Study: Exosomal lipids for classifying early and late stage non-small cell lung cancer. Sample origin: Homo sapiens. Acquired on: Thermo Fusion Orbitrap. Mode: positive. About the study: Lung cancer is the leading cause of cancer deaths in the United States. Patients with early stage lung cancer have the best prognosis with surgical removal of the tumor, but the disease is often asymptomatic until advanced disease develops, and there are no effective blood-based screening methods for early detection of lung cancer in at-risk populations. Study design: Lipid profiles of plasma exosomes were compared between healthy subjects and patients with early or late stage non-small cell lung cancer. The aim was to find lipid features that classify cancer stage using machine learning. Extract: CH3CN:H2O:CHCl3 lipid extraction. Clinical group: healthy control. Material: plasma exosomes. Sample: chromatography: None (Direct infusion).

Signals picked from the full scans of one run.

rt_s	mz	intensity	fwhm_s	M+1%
238	192.093	8.4e2	47	-
238	202.047	3.1e2	35	-
244	205.092	1.8e3	53	-
244	1215.011	1.4e3	18	-
244	1214.951	1.2e3	23	-
244	202.081	9.8e2	35	-
244	202.075	8.8e2	47	-
244	193.101	2.8e2	47	-
262	634.453	4.4e6	27	35
262	590.426	4.2e6	27	32
262	678.479	3.9e6	22	38
262	546.400	3.8e6	27	32
262	722.505	3.2e6	22	39
262	502.374	3.0e6	27	29
262	766.531	2.2e6	22	42
262	458.348	1.9e6	27	27
262	810.558	1.2e6	17	40
262	384.217	6.5e5	17	23
262	427.378	5.5e5	33	24
262	436.309	5.4e5	17	41
262	414.321	5.4e5	27	21
262	594.161	5.2e5	17	-
262	854.584	4.9e5	22	41
262	402.228	4.4e5	17	-
262	458.322	4.2e5	17	57
262	449.360	3.9e5	27	22
262	480.335	3.6e5	17	50
262	665.272	3.3e5	17	32
262	618.421	2.9e5	22	30
262	414.296	2.8e5	27	41
262	900.800	2.7e5	17	-
262	604.442	2.7e5	27	30
262	692.495	2.7e5	27	28
262	574.395	2.6e5	27	31
262	530.369	2.4e5	27	-
262	560.416	2.4e5	27	27
262	662.448	2.3e5	27	-
262	635.412	2.2e5	27	31
262	706.474	2.1e5	27	33
262	591.385	2.0e5	27	-
262	726.573	1.9e5	27	45
262	736.521	1.9e5	27	-
262	486.343	1.9e5	27	-
262	898.610	1.9e5	22	53
262	516.390	1.8e5	27	-
262	604.406	1.8e5	27	-
262	723.464	1.7e5	27	-
262	648.432	1.7e5	22	-
262	770.599	1.6e5	27	40
262	560.379	1.6e5	22	-
262	692.458	1.5e5	22	-
262	418.222	1.4e5	22	-
262	556.442	1.4e5	27	-
262	767.490	1.4e5	27	-
262	732.374	1.3e5	22	-
262	472.363	1.3e5	27	-
262	442.316	1.2e5	27	-
262	780.547	1.2e5	27	-
262	524.361	1.2e5	17	-
262	516.353	1.2e5	27	-
262	736.484	1.2e5	27	-
262	814.625	1.1e5	27	-
262	714.364	1.1e5	27	-
262	811.516	1.0e5	27	-
262	600.468	1.0e5	49	-
262	441.321	1.0e5	49	-
262	397.295	9.7e4	27	-
262	472.327	9.5e4	27	-
262	780.511	9.2e4	27	-
262	503.333	9.1e4	22	-
262	706.437	8.5e4	22	-
262	662.411	7.9e4	27	-
262	370.295	7.9e4	44	-
262	680.422	7.4e4	22	-
262	618.385	7.2e4	22	-
262	980.278	6.2e4	38	-
262	428.301	6.1e4	22	-
262	540.447	5.7e4	27	-
267	353.136	1.3e6	33	17
267	444.405	4.1e5	33	21
267	419.316	3.1e5	49	23
267	371.147	2.5e5	44	19
267	682.547	2.1e5	27	32
267	679.438	2.0e5	27	28
267	683.283	1.8e5	27	51
267	441.298	1.7e5	49	32
267	547.359	1.6e5	27	-
267	638.520	1.6e5	27	-
267	750.500	1.3e5	27	-
267	348.181	1.2e5	22	-
267	512.416	1.1e5	49	-
267	399.251	1.0e5	27	-
267	794.526	9.1e4	27	-
267	644.495	8.6e4	33	-
267	468.390	7.5e4	49	-
267	594.494	7.4e4	49	-
267	485.347	6.4e4	22	-
267	413.266	6.1e4	211	-
267	531.199	6.1e4	33	-
267	389.113	5.9e4	44	-
267	592.369	5.6e4	22	-
267	565.363	4.2e4	22	-
267	433.331	4.1e4	162	-
272	647.459	5.3e5	130	44
272	848.770	2.8e5	38	-
272	216.923	1.0e5	86	-
272	590.433	6.7e4	60	-
272	614.819	6.4e4	167	-
272	562.816	4.6e4	291	-
272	553.459	4.3e4	49	-
272	684.417	4.3e4	27	-
272	684.803	3.9e4	27	-
278	338.339	5.7e4	44	-
278	368.389	4.1e4	124	-
278	482.855	3.5e4	108	-
294	810.601	6.9e5	54	-
294	877.805	6.9e5	54	-
294	879.814	4.1e4	75	-
294	845.742	3.5e4	124	-
299	670.641	4.0e4	210	-
299	278.211	3.4e4	75	-
305	907.772	8.3e4	54	-
310	338.342	1.1e7	59	-
310	732.554	3.7e4	183	-
310	929.757	3.4e4	49	-
310	257.247	2.8e4	65	-
315	879.741	3.5e5	65	-
315	895.715	4.4e4	108	-
315	768.590	4.4e4	86	-
315	332.316	4.4e4	178	-
315	538.539	4.4e4	135	-
315	339.339	3.6e4	119	-
315	328.357	3.6e4	65	-
315	410.472	3.2e4	226	-
315	242.284	3.1e4	43	-
315	806.508	2.8e4	86	-
321	877.805	6.7e5	22	-
321	703.867	3.6e4	43	-
321	220.935	3.5e4	70	-
321	540.535	3.5e4	81	-
321	515.891	3.1e4	54	-
326	810.601	6.6e5	22	-
326	786.601	6.3e5	162	-
326	848.770	4.0e5	119	-
326	808.585	2.5e5	366	-
326	907.772	7.7e4	43	-
326	926.817	6.3e4	108	78
326	789.620	4.7e4	216	-
326	759.588	4.6e4	129	-
326	787.669	4.6e4	334	-
326	814.688	4.4e4	102	-
326	739.651	4.3e4	286	-
326	823.758	3.7e4	65	-
326	551.381	3.7e4	189	-
326	729.591	3.4e4	43	-
332	338.342	1.1e7	59	-
332	862.786	4.4e4	248	-
332	731.606	4.4e4	113	-
332	551.632	4.2e4	81	-
332	612.181	3.5e4	151	-
332	744.852	3.4e4	32	-
337	250.178	3.2e4	156	-
342	340.348	3.0e5	237	-
342	173.449	1.1e5	75	-
342	167.070	8.6e4	92	-
342	229.272	6.7e4	140	-
342	987.930	4.1e4	59	-
342	459.416	4.0e4	221	-
353	300.895	3.8e4	232	-
353	1217.076	3.7e4	135	-
353	193.159	2.9e4	38	-
364	512.504	3.6e4	81	-
364	485.290	3.3e4	43	-
369	370.387	4.2e4	32	-
369	430.265	3.9e4	108	-
369	636.556	3.6e4	151	-
369	595.868	3.6e4	43	-
369	430.244	3.4e4	54	-
369	626.484	3.4e4	43	-
369	275.162	3.1e4	65	-
369	582.458	2.9e4	49	-
375	338.342	9.1e6	32	-
375	474.291	3.4e4	43	-
380	777.123	4.4e4	113	-
380	605.585	2.8e4	54	-
380	719.854	2.7e4	43	-
386	386.238	4.0e4	102	-
386	879.820	4.0e4	108	-
386	302.269	3.3e4	27	-
386	228.232	2.9e4	59	-
391	200.201	3.8e4	162	-
391	765.837	3.4e4	65	-
391	987.930	3.3e4	43	-
396	879.741	3.3e5	38	-
396	652.588	3.8e4	70	-
396	605.357	3.3e4	108	-
396	700.484	2.8e4	54	-
402	368.883	5.5e4	302	-
402	709.136	4.9e4	189	-
402	776.807	4.3e4	178	-
